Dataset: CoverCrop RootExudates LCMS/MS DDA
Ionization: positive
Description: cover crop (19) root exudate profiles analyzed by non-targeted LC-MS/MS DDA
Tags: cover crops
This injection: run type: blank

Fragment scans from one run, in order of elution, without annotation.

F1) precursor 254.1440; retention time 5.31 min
(79.055,11) (79.064,10) (81.071,8) (109.066,100) (109.075,18) (119.087,11) (126.091,12) (126.097,9) (133.919,15) (137.055,51) (137.064,32) (137.072,12) (222.124,17) (236.143,18)

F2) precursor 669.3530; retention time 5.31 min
(80.027,2) (244.137,3) (245.112,2) (260.214,3) (414.246,2) (456.341,2) (467.254,2) (611.342,2) (617.499,2) (622.191,2) (626.280,2) (664.305,2) (665.143,2) (669.360,100)

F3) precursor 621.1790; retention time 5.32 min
(143.114,100) (284.192,51) (285.188,47) (293.159,37) (349.768,35) (380.118,48) (397.222,38) (406.111,29) (424.112,100) (424.127,73) (452.164,36) (457.741,42) (462.073,27) (540.167,37)

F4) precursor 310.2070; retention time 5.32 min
(55.023,3) (80.049,5) (167.050,4) (192.140,5) (194.151,5) (194.164,4) (264.234,11) (274.219,4) (275.234,3) (292.228,100) (293.236,14) (310.205,11)

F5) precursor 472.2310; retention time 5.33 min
(472.256,100) (472.330,1)

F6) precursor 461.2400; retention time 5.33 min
(89.063,44) (112.115,26) (133.085,100) (177.118,70) (193.099,18) (207.070,18) (228.163,34) (302.346,22) (390.302,22) (403.102,18) (420.014,17) (425.075,24) (429.188,36) (444.202,19)

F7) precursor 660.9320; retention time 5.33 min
(233.961,52) (358.076,52) (377.195,64) (395.194,64) (530.291,54) (541.410,70) (543.318,62) (569.991,58) (576.207,74) (596.321,56) (597.442,62) (605.880,100) (632.261,68) (642.619,64)

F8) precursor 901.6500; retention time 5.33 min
(530.168,1) (535.180,2) (539.235,1) (719.195,1) (734.535,1) (772.172,1) (777.740,3) (807.059,1) (811.241,1) (831.818,1) (851.549,1) (860.861,1) (893.612,1) (901.647,100)

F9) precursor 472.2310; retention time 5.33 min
(472.255,100)

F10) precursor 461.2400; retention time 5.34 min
(89.061,45) (122.065,38) (133.082,36) (133.088,100) (144.078,18) (177.109,16) (259.114,15) (273.921,18) (287.155,15) (309.173,17) (318.167,15) (373.264,17) (443.255,18) (461.240,49)

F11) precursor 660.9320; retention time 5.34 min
(281.158,33) (317.186,56) (373.965,69) (432.165,56) (457.117,45) (484.900,38) (517.453,46) (599.968,41) (603.301,33) (606.948,100) (615.369,58) (635.749,42) (646.603,85) (651.927,64)

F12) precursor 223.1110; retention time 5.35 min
(83.088,33) (94.054,23) (95.064,90) (97.971,56) (107.060,60) (107.069,22) (108.070,24) (121.076,100) (135.093,50) (177.141,70) (178.140,21) (195.103,22) (208.108,30) (209.120,43)

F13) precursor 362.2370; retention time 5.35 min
(136.077,29) (154.084,100) (154.094,41) (155.089,13) (220.167,5) (236.164,35) (249.105,5) (262.183,9) (280.191,100) (281.196,6) (281.208,9) (305.135,10) (321.187,6) (345.229,7)

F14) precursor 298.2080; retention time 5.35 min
(67.052,15) (109.101,91) (109.109,41) (124.115,14) (125.096,31) (153.088,15) (153.100,15) (166.126,33) (170.120,100) (171.125,20) (180.874,15) (184.133,22) (217.173,39) (298.211,27)

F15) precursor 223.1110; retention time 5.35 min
(91.059,24) (95.062,80) (97.967,42) (97.974,41) (105.076,33) (107.063,63) (121.075,100) (121.083,44) (122.949,23) (135.087,27) (177.136,36) (182.102,38) (195.101,23) (208.109,31)

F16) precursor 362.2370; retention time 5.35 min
(94.066,10) (136.077,23) (136.085,4) (154.086,100) (155.093,13) (220.170,6) (236.167,20) (280.192,66) (281.197,8) (321.167,5)

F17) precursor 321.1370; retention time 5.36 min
(105.031,22) (117.062,15) (136.977,16) (138.055,29) (166.082,17) (180.098,20) (195.061,16) (197.037,22) (206.035,16) (245.114,17) (263.127,100) (286.253,21) (303.151,69) (303.166,39)

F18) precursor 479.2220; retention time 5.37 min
(100.114,51) (142.935,48) (153.082,48) (210.148,52) (235.071,57) (252.135,61) (306.118,49) (360.216,48) (375.168,64) (405.204,48) (428.237,100) (448.137,49) (450.756,69) (472.263,59)

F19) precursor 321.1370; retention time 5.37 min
(151.052,14) (171.105,8) (198.871,6) (219.028,7) (258.192,10) (263.119,33) (263.128,100) (264.137,14) (277.184,8) (292.136,9) (303.154,73) (303.171,12) (304.159,9) (304.169,12)

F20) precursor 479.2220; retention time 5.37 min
(152.059,100) (209.100,47) (281.140,63) (283.136,35) (295.170,38) (298.072,45) (304.059,42) (348.984,48) (355.140,48) (356.957,65) (379.220,38) (418.233,38) (432.777,66) (445.277,40)

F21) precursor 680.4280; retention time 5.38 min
(89.060,30) (99.086,11) (113.102,8) (133.086,68) (177.108,17) (221.140,14) (231.163,8) (283.168,11) (283.186,9) (327.204,10) (394.095,8) (645.963,7) (663.418,100) (664.428,13)

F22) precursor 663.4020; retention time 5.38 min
(87.048,13) (89.060,18) (99.043,12) (99.050,19) (117.057,12) (133.085,100) (133.092,32) (142.055,18) (143.107,12) (177.113,20) (177.122,24) (221.145,13) (319.212,13) (518.943,10)

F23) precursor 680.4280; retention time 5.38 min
(85.069,12) (133.085,48) (133.096,17) (134.089,13) (177.112,46) (219.137,12) (221.127,9) (232.165,9) (239.155,9) (275.190,19) (425.274,13) (663.418,100) (664.422,74) (680.424,12)

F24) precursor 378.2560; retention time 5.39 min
(74.060,11) (95.082,5) (104.072,10) (121.101,6) (150.098,4) (263.212,5) (294.223,4) (306.259,4) (317.151,5) (324.260,5) (342.265,8) (360.277,100) (361.280,8) (378.255,4)

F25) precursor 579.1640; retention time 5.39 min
(169.107,6) (382.105,100) (383.114,7) (395.107,9) (414.156,8) (433.279,13) (436.727,8) (465.278,7) (483.147,9) (519.147,9) (549.177,7) (550.190,6) (560.318,8) (568.165,7)

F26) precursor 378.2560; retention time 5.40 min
(71.057,8) (95.046,9) (104.075,9) (105.076,21) (133.105,8) (177.167,8) (278.205,9) (321.177,8) (337.140,11) (343.216,9) (360.268,100) (360.281,66) (361.284,14) (361.296,15)

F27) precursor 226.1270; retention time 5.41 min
(98.965,7) (157.091,8) (167.069,5) (168.084,5) (171.107,6) (182.094,8) (196.112,69) (197.116,26) (197.127,20) (210.123,25) (210.134,19) (210.141,16) (211.136,100) (212.139,18)

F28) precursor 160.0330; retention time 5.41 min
(79.042,9) (91.055,10) (104.049,43) (104.057,39) (105.058,100) (114.031,6) (114.037,12) (131.061,6) (132.072,22) (133.053,40) (141.045,72) (141.053,10) (142.045,11) (145.089,8)

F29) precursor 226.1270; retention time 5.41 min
(84.961,5) (98.962,9) (125.005,8) (144.085,7) (145.073,8) (169.090,10) (184.112,10) (196.111,85) (197.114,15) (197.123,36) (198.124,10) (210.127,77) (211.137,100) (212.142,11)

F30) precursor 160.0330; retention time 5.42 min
(77.049,11) (104.048,27) (104.055,74) (105.059,100) (114.033,17) (115.039,7) (115.058,8) (131.063,10) (132.071,9) (133.053,46) (134.061,8) (141.044,60) (141.054,8) (142.051,17)

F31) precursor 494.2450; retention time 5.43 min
(494.269,100) (494.312,1)

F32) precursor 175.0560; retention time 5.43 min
(115.050,8) (118.072,5) (128.058,9) (132.058,6) (132.066,13) (133.054,44) (133.064,12) (133.075,6) (148.074,10) (149.083,7) (159.057,12) (160.063,100) (160.073,34) (161.073,6)

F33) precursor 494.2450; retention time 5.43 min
(494.268,100) (494.318,1)

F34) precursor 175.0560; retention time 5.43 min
(91.060,6) (92.897,6) (104.050,7) (105.058,15) (105.064,14) (118.058,6) (120.088,8) (132.069,10) (133.052,19) (141.048,8) (159.056,9) (160.065,100) (161.043,6) (175.054,10)

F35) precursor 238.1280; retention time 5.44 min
(156.086,4) (208.113,12) (209.121,21) (210.126,3) (222.128,52) (223.136,100) (224.141,10)

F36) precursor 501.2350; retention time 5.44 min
(114.041,68) (149.027,43) (261.136,58) (267.165,62) (270.144,47) (317.753,37) (345.188,54) (378.782,38) (410.123,36) (414.709,36) (421.178,51) (440.691,42) (472.257,46) (472.762,100)

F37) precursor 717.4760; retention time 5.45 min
(170.029,62) (311.197,74) (389.033,67) (516.458,92) (518.743,72) (531.165,74) (532.281,67) (558.626,64) (594.945,80) (612.224,74) (630.130,87) (649.574,100) (683.320,72) (710.285,74)

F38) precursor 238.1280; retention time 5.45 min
(208.114,15) (209.120,20) (210.122,3) (222.128,50) (223.135,100) (224.139,11)

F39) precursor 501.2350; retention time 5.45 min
(160.082,52) (189.116,24) (216.052,33) (227.060,24) (227.076,23) (249.149,22) (258.109,31) (322.665,24) (405.944,24) (420.202,47) (472.239,30) (472.255,100) (472.763,38) (480.313,31)

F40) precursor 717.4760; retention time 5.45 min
(112.117,58) (133.092,53) (409.206,49) (440.053,47) (478.969,88) (490.303,81) (585.705,53) (591.342,100) (638.388,53) (639.930,51) (640.333,61) (653.818,80) (654.285,44) (712.524,47)

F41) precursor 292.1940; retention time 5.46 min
(107.075,3) (120.080,5) (246.224,13) (274.217,100) (275.221,11)

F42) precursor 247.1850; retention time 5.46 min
(79.059,15) (83.056,54) (83.064,79) (83.069,21) (121.067,9) (124.083,27) (124.089,48) (165.137,100) (165.147,78) (178.029,13) (188.141,9) (193.050,10) (217.092,9) (232.116,13)

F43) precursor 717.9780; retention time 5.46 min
(139.112,2) (393.114,2) (403.356,2) (409.236,2) (461.303,1) (464.254,2) (508.061,1) (580.536,2) (593.872,2) (622.126,3) (656.821,1) (678.294,1) (687.260,2) (717.988,100)

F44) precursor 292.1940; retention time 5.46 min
(120.082,5) (163.142,4) (176.147,3) (246.224,13) (274.217,100) (275.222,10)

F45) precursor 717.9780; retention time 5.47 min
(226.074,2) (275.037,2) (319.220,2) (381.208,1) (470.302,1) (488.821,2) (512.269,1) (589.689,1) (644.287,2) (651.231,1) (678.616,3) (682.308,2) (689.661,1) (717.986,100)

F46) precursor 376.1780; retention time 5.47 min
(83.090,41) (107.086,51) (147.102,50) (178.085,49) (213.166,100) (237.076,40) (242.107,40) (265.125,44) (271.232,47) (277.144,64) (283.982,67) (335.181,66) (341.202,49) (359.170,57)

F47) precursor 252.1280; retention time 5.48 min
(81.042,53) (128.968,68) (129.071,73) (153.027,83) (196.113,61) (196.177,56) (209.123,53) (222.123,87) (222.135,100) (223.137,86) (234.126,51) (236.116,100) (236.138,59) (236.152,61)

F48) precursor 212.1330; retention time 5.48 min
(84.969,34) (88.952,93) (93.068,48) (105.069,49) (107.086,40) (129.051,69) (156.053,43) (181.099,38) (182.089,40) (196.079,56) (196.112,100) (196.127,81) (197.115,33) (198.122,52)

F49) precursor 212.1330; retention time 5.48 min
(69.072,61) (77.041,32) (82.066,32) (88.954,58) (88.959,32) (93.075,100) (94.083,31) (156.088,35) (170.102,38) (182.095,31) (196.107,46) (196.115,41) (196.124,41) (210.130,33)

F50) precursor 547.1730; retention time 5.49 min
(259.090,6) (270.199,11) (288.189,8) (333.140,7) (350.173,7) (365.108,10) (368.202,6) (380.122,100) (380.147,13) (381.126,6) (381.141,17) (389.803,7) (404.126,9) (480.207,10)

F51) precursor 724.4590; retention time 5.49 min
(89.059,23) (133.092,22) (177.111,31) (177.121,16) (187.133,29) (221.136,18) (265.159,11) (585.670,10) (588.658,10) (707.435,100) (707.462,28) (708.437,26) (708.457,34) (724.455,24)

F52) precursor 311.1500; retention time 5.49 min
(113.017,23) (211.090,100) (212.096,7) (229.101,66) (294.175,3)

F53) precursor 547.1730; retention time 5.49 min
(268.958,6) (270.183,5) (380.124,100) (380.136,34) (381.132,13) (394.146,7) (411.311,5) (439.702,5) (453.248,4) (466.198,7) (502.254,5) (504.281,4) (524.268,8) (536.222,4)

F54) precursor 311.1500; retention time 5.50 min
(113.019,19) (211.090,100) (212.094,8) (229.101,47) (230.105,5) (293.177,4)

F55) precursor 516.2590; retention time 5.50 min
(365.258,100) (375.270,94)

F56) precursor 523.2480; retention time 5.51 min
(168.047,56) (174.919,69) (229.167,90) (303.169,81) (309.107,58) (349.187,58) (358.893,71) (381.199,60) (419.246,56) (438.211,63) (447.219,100) (449.748,83) (461.316,67) (478.675,77)

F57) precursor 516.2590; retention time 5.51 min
(516.282,100)

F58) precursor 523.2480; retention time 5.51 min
(251.118,41) (257.130,42) (262.194,100) (266.187,33) (315.759,34) (362.048,41) (372.242,32) (379.150,36) (400.155,41) (435.214,33) (451.220,35) (451.258,32) (458.807,63) (494.271,82)

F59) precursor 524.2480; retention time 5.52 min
(103.047,23) (142.103,29) (227.177,40) (247.118,30) (280.111,29) (359.999,22) (387.258,25) (398.111,25) (415.791,100) (463.171,33) (480.257,25) (487.284,61) (499.129,25) (524.245,59)

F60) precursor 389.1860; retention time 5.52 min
(87.049,10) (88.085,16) (147.079,12) (198.075,9) (219.149,21) (271.192,100) (288.161,12) (292.231,10) (329.199,17) (331.214,30) (332.216,11) (340.040,12) (349.171,16) (373.211,11)

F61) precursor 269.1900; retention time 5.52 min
(79.057,19) (100.110,18) (113.983,11) (124.113,50) (135.081,15) (152.107,100) (153.100,17) (153.118,11) (197.107,11) (209.116,9) (223.143,14) (251.172,9) (252.172,22) (252.185,53)

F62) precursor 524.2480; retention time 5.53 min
(114.089,40) (140.074,45) (157.110,100) (197.090,40) (197.139,78) (296.001,48) (312.091,49) (314.067,40) (324.279,45) (414.098,52) (423.194,68) (487.791,74) (488.126,96) (494.125,47)

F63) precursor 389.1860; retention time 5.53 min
(73.050,33) (99.047,40) (114.092,33) (125.025,26) (152.076,33) (157.143,28) (217.944,27) (247.090,60) (271.193,100) (276.728,42) (329.192,25) (354.146,27) (372.212,25) (389.184,84)

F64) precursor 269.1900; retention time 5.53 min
(79.057,14) (83.086,22) (100.111,23) (100.118,15) (107.092,12) (124.110,39) (124.123,30) (142.127,27) (152.106,100) (153.096,10) (170.120,10) (171.100,11) (224.209,13) (252.173,20)

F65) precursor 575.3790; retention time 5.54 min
(125.026,47) (128.109,47) (168.098,40) (210.150,60) (233.121,51) (283.175,55) (327.110,82) (387.202,100) (441.825,49) (499.185,45) (500.890,64) (522.223,40) (532.270,49) (547.238,45)

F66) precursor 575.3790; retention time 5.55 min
(104.107,46) (134.089,74) (166.117,40) (172.081,38) (192.946,43) (231.168,42) (341.099,54) (373.049,68) (400.139,42) (433.527,100) (472.559,58) (507.038,39) (541.364,42) (558.765,47)

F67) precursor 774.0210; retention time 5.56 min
(350.204,2) (411.795,2) (518.882,3) (587.390,2) (627.753,3) (662.246,2) (682.360,3) (686.837,2) (696.738,3) (709.377,3) (745.715,4) (753.914,2) (766.773,2) (774.030,100)

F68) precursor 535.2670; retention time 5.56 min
(120.079,58) (202.067,98) (244.195,60) (283.107,73) (319.214,60) (333.276,60) (365.175,83) (371.995,62) (427.202,71) (443.047,69) (447.150,67) (477.245,96) (499.266,88) (517.274,100)

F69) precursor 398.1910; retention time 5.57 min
(86.104,68) (94.071,46) (112.119,43) (149.065,69) (223.098,52) (237.111,41) (255.216,45) (283.121,65) (317.220,64) (318.253,71) (321.078,47) (342.178,51) (352.251,47) (398.195,100)

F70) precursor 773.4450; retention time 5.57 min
(468.468,1) (530.448,1) (611.674,1) (618.316,1) (710.282,1) (715.431,1) (773.451,100)

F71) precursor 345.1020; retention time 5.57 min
(137.062,64) (155.044,34) (159.042,93) (186.113,36) (209.140,100) (237.173,39) (257.140,40) (258.185,43) (267.189,42) (299.224,37) (314.126,61) (327.151,45) (327.244,84) (328.178,92)

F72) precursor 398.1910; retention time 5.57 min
(100.023,45) (115.080,49) (133.107,64) (163.997,64) (211.030,60) (239.101,44) (240.214,58) (242.909,64) (271.057,44) (288.138,55) (337.081,55) (339.036,44) (357.213,85) (358.157,100)

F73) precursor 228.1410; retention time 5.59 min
(132.982,3) (159.119,5) (171.101,10) (171.109,20) (172.120,9) (184.118,3) (185.123,10) (186.128,5) (198.131,9) (199.131,13) (199.143,5) (212.147,63) (213.153,100) (214.158,10)

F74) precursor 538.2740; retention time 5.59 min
(538.295,100)

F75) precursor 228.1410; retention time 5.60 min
(91.054,4) (119.090,3) (170.104,4) (171.107,31) (184.114,5) (185.118,11) (185.128,4) (186.129,4) (198.125,5) (198.134,14) (199.139,11) (212.143,35) (213.152,100) (214.160,17)

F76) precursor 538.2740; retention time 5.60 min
(538.295,100)

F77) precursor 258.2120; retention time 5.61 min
(58.064,6) (100.113,100) (101.114,7) (101.122,4) (136.942,4) (142.153,37) (142.160,90) (145.054,4) (176.093,4) (216.197,7) (237.068,5) (240.162,4) (240.172,9) (241.004,4)

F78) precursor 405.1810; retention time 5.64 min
(153.152,49) (233.065,37) (278.058,36) (281.084,71) (286.219,43) (290.136,100) (303.109,40) (330.199,44) (336.071,67) (347.182,45) (363.226,43) (387.085,39) (387.219,58) (387.266,41)

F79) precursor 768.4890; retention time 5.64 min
(89.063,12) (133.080,14) (133.088,47) (177.117,45) (207.130,10) (221.139,14) (284.192,17) (425.276,9) (469.302,12) (555.709,16) (679.407,13) (751.471,100) (751.497,24) (752.466,51)

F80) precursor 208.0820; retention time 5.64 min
(84.960,100) (152.058,4) (165.070,12) (166.078,4) (192.085,9) (193.091,32) (194.090,10) (206.097,4)

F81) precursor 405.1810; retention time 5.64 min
(220.050,23) (221.089,24) (231.123,36) (240.995,27) (246.157,31) (251.294,28) (263.073,28) (264.180,29) (286.114,34) (333.267,25) (338.258,26) (363.242,27) (388.209,28) (405.186,100)

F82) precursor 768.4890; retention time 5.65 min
(99.082,11) (117.097,12) (133.084,54) (177.112,41) (222.148,10) (231.162,13) (239.159,18) (275.186,23) (319.207,12) (469.301,10) (513.329,10) (706.213,10) (751.472,100) (752.465,31)

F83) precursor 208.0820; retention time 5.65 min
(84.960,100) (152.062,6) (165.069,18) (166.077,6) (167.087,5) (191.076,4) (192.082,23) (193.082,25) (193.090,78) (194.090,11) (194.103,4) (206.090,4) (206.099,8)

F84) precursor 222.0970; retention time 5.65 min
(165.071,9) (166.082,6) (179.083,4) (179.094,5) (191.073,7) (192.085,4) (206.099,15) (207.105,100) (208.111,4) (220.114,5)

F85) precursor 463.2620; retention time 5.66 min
(113.067,46) (114.096,47) (136.069,72) (160.106,71) (172.097,43) (270.168,38) (275.138,80) (293.217,43) (304.208,38) (319.167,39) (339.076,63) (381.238,39) (410.141,54) (445.262,100)

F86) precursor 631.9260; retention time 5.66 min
(144.110,45) (174.035,34) (241.130,51) (301.181,36) (341.089,55) (352.064,37) (455.341,41) (514.061,74) (532.339,40) (560.427,100) (567.568,38) (584.124,36) (597.350,38) (615.400,42)

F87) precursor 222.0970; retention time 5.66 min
(165.067,4) (166.078,7) (191.067,3) (206.097,14) (207.104,100) (208.100,3) (208.109,12)

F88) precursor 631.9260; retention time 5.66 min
(155.016,68) (227.132,100) (271.092,66) (324.261,60) (442.785,54) (483.380,52) (493.228,100) (527.694,56) (537.071,48) (539.783,56) (586.946,54) (594.067,72) (597.273,54) (623.036,58)

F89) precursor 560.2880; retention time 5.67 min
(418.826,100) (538.870,96)

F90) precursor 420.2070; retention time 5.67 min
(130.062,41) (140.066,41) (204.126,51) (240.970,46) (241.147,43) (241.984,39) (294.136,42) (299.119,52) (331.126,41) (333.194,100) (339.196,91) (341.149,45) (379.173,42) (402.202,51)

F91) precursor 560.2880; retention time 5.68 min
(560.309,100)
